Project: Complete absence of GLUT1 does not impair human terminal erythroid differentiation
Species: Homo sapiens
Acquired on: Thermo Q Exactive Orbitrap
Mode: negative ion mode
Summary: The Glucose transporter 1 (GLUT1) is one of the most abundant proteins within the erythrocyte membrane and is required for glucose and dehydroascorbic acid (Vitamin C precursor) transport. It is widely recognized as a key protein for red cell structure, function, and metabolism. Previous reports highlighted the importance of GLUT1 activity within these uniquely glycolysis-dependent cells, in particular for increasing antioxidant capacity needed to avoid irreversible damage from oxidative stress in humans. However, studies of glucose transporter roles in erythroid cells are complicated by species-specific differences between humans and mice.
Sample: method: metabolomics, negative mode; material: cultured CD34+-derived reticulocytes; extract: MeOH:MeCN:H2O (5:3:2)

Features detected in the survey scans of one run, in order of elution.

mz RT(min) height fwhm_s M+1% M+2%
242.979 1.47 1.8e3 32 - -
240.064 1.47 3.3e3 7 - -
655.159 1.47 2.9e3 11 - -
260.849 1.47 2.4e3 8 - -
508.122 1.47 1.9e3 7 - -
184.915 1.47 1.7e3 3 - -
252.925 1.47 1.7e3 6 - -
84.989 1.48 3.0e4 13 - -
132.980 1.48 9.7e3 11 - -
234.872 1.48 2.9e3 27 - -
123.007 1.48 2.6e3 15 - -
96.008 1.48 2.6e3 26 - -
97.028 1.48 2.5e3 4 - -
91.029 1.48 1.8e3 6 - -
108.936 1.48 1.8e3 7 - -
114.055 1.48 1.7e3 4 - -
143.034 1.48 1.7e3 14 - -
144.074 1.48 1.7e3 6 - -
212.916 1.48 1.6e3 6 - -
278.184 1.48 1.6e3 3 - -
136.890 1.49 4.1e4 28 - -
156.894 1.49 9.2e3 53 - -
90.970 1.49 8.7e3 28 - -
68.013 1.49 6.7e3 7 - -
164.894 1.49 6.1e3 53 - -
210.921 1.49 3.1e3 9 - -
596.101 1.49 3.0e3 50 - -
96.975 1.49 2.1e3 39 - -
152.938 1.49 2.0e3 2 - -
222.915 1.49 2.0e3 7 - -
227.165 1.49 1.7e3 9 - -
241.180 1.49 1.7e3 11 - -
111.044 1.49 1.4e3 5 - -
198.931 1.49 1.4e3 6 - -
328.867 1.49 1.3e3 5 - -
196.935 1.49 1.3e3 7 - -
176.979 1.49 1.3e3 5 - -
141.016 1.50 1.9e4 3 - -
119.946 1.50 5.8e3 24 - -
178.902 1.50 3.5e3 8 - -
228.030 1.50 2.0e3 12 - -
208.061 1.51 4.7e3 5 - -
99.018 1.51 2.1e3 24 - -
153.091 1.51 1.9e3 11 - -
220.918 1.51 1.4e3 7 - -
729.178 1.53 4.0e3 23 - -
85.003 1.53 2.3e3 12 - -
180.859 1.53 1.8e3 19 - -
281.248 1.53 1.6e3 3 - -
162.930 1.53 1.3e3 4 - -
228.931 1.53 4.1e3 48 - -
194.981 1.53 2.5e3 25 - -
130.086 1.53 2.0e3 16 - -
683.172 1.54 3.1e3 20 - -
684.173 1.54 2.3e3 21 71 -
731.177 1.54 2.0e3 7 - -
108.020 1.54 1.9e3 7 - -
231.021 1.54 1.9e3 8 - -
747.137 1.54 1.8e3 4 - -
299.044 1.54 1.7e3 11 - -
135.893 1.55 1.5e4 30 - -
80.915 1.55 9.9e3 3 - -
314.078 1.55 6.3e3 42 - -
177.985 1.55 4.3e3 5 - -
222.936 1.55 2.7e3 7 - -
224.032 1.55 2.2e3 24 - -
224.973 1.55 2.0e3 7 - -
121.914 1.55 1.7e3 3 - -
893.157 1.55 1.6e3 5 - -
246.898 1.55 1.5e3 5 - -
140.964 1.55 1.4e3 7 - -
237.871 1.56 3.1e3 23 - -
238.954 1.56 2.5e3 12 - -
156.942 1.56 2.5e3 16 - -
116.070 1.56 2.2e3 8 - -
120.895 1.56 1.9e3 19 - -
199.097 1.56 1.8e3 22 - -
222.915 1.56 1.5e3 5 - -
132.899 1.57 7.5e3 25 - -
137.891 1.57 6.6e3 17 - -
74.992 1.57 5.5e3 11 - -
152.885 1.57 3.7e3 11 - -
87.018 1.57 3.7e3 15 - -
671.099 1.57 2.3e3 13 - -
83.049 1.57 1.8e3 9 - -
123.055 1.57 1.7e3 4 - -
141.054 1.57 1.5e3 4 - -
140.034 1.57 1.3e3 4 - -
206.980 1.57 1.3e3 4 - -
216.017 1.58 2.3e3 12 - -
108.922 1.58 2.2e3 5 - -
126.904 1.58 2.2e3 24 - -
140.985 1.58 2.1e3 13 - -
305.197 1.58 1.9e3 9 - -
113.059 1.58 1.9e3 12 - -
230.045 1.58 1.7e3 24 - -
78.917 1.58 9.0e3 6 - -
463.114 1.58 2.2e3 21 - -
305.079 1.58 2.0e3 5 - -
152.915 1.58 1.8e3 4 - -
88.002 1.58 1.7e3 6 - -
326.851 1.58 1.4e3 6 - -
445.085 1.59 1.9e3 5 - -
278.184 1.59 1.8e3 8 - -
156.907 1.59 1.7e3 4 - -
144.998 1.60 2.4e4 3 - -
212.986 1.60 2.4e3 43 - -
223.977 1.60 2.1e3 8 - -
286.974 1.60 1.7e3 5 - -
212.849 1.60 1.6e3 6 - -
127.050 1.60 1.6e3 13 - -
241.062 1.60 1.5e3 12 - -
152.938 1.61 2.4e3 10 - -
290.964 1.61 1.3e3 4 - -
187.133 1.61 1.3e3 5 - -
102.987 1.62 8.1e3 27 - -
198.970 1.62 3.2e3 5 - -
269.013 1.62 2.2e3 5 - -
508.121 1.62 1.7e3 4 - -
104.985 1.62 1.6e3 4 - -
252.925 1.62 1.4e3 4 - -
274.917 1.63 2.3e3 7 - -
261.025 1.63 2.1e3 3 - -
161.011 1.63 1.9e3 4 - -
160.981 1.63 1.7e3 4 - -
211.039 1.64 2.4e3 11 - -
135.920 1.64 2.3e3 4 - -
162.939 1.64 1.9e3 10 - -
260.848 1.64 1.6e3 4 - -
262.955 1.64 1.3e3 4 - -
159.014 1.64 1.2e4 35 - -
176.949 1.64 5.7e3 16 - -
244.963 1.64 2.7e3 5 - -
224.938 1.64 2.6e3 24 - -
224.973 1.64 2.4e3 3 - -
597.099 1.64 2.3e3 34 - -
258.979 1.64 1.9e3 4 - -
171.014 1.64 1.4e3 4 - -
288.947 1.64 1.3e3 4 - -
187.009 1.65 5.7e4 25 - -
202.987 1.65 3.7e4 52 7 -
115.919 1.65 3.6e4 4 - -
146.960 1.65 3.6e4 39 - -
201.025 1.65 2.6e4 14 14 18
217.002 1.65 1.5e4 40 - -
236.992 1.65 4.0e3 14 - -
222.955 1.65 2.5e3 22 - -
178.948 1.65 2.4e3 36 - -
270.975 1.65 2.3e3 5 - -
262.976 1.65 2.0e3 6 - -
191.107 1.65 1.8e3 8 - -
148.938 1.65 1.7e3 10 - -
250.897 1.65 1.7e3 8 - -
166.923 1.65 1.5e3 2 - -
144.998 1.66 3.1e4 10 15 -
90.932 1.66 1.3e4 15 - -
234.975 1.66 1.1e4 15 - -
132.980 1.66 7.1e3 9 - -
131.983 1.66 6.0e3 10 - -
106.927 1.66 5.7e3 8 - -
236.971 1.66 5.4e3 11 - -
116.919 1.66 5.2e3 2 - -
89.924 1.66 4.9e3 10 - -
114.018 1.66 4.5e3 6 - -
177.967 1.66 2.7e3 8 - -
130.086 1.66 2.6e3 4 - -
113.034 1.66 2.5e3 29 - -
108.900 1.66 2.2e3 3 - -
91.029 1.66 2.0e3 5 - -
274.932 1.66 2.0e3 9 - -
121.914 1.66 1.8e3 4 - -
119.034 1.66 1.7e3 4 - -
97.039 1.66 1.6e3 4 - -
302.952 1.66 1.6e3 4 - -
128.009 1.66 1.6e3 4 - -
130.956 1.66 1.5e3 4 - -
261.088 1.67 7.1e3 3 - -
92.024 1.67 3.7e3 4 - -
204.123 1.67 3.5e3 3 - -
192.964 1.67 2.8e3 15 - -
144.065 1.67 2.3e3 4 - -
160.015 1.67 2.3e3 4 - -
391.151 1.68 2.8e4 2 - -
381.107 1.68 1.3e4 2 - -
125.023 1.68 2.6e3 3 - -
303.052 1.69 5.8e4 2 - -
329.054 1.69 5.7e4 2 - -
283.049 1.69 4.1e4 2 - -
330.071 1.69 3.8e4 2 - -
327.096 1.69 3.8e4 2 - -
167.070 1.69 2.9e4 2 - -
359.073 1.69 2.7e4 2 - -
145.086 1.69 2.6e4 3 - -
187.097 1.69 2.5e4 5 - -
335.062 1.69 2.1e4 2 - -
217.107 1.69 1.4e4 2 - -
385.011 1.69 1.4e4 2 - -
116.034 1.69 1.3e4 2 - -
181.086 1.69 1.2e4 4 - -
319.025 1.69 1.1e4 2 - -
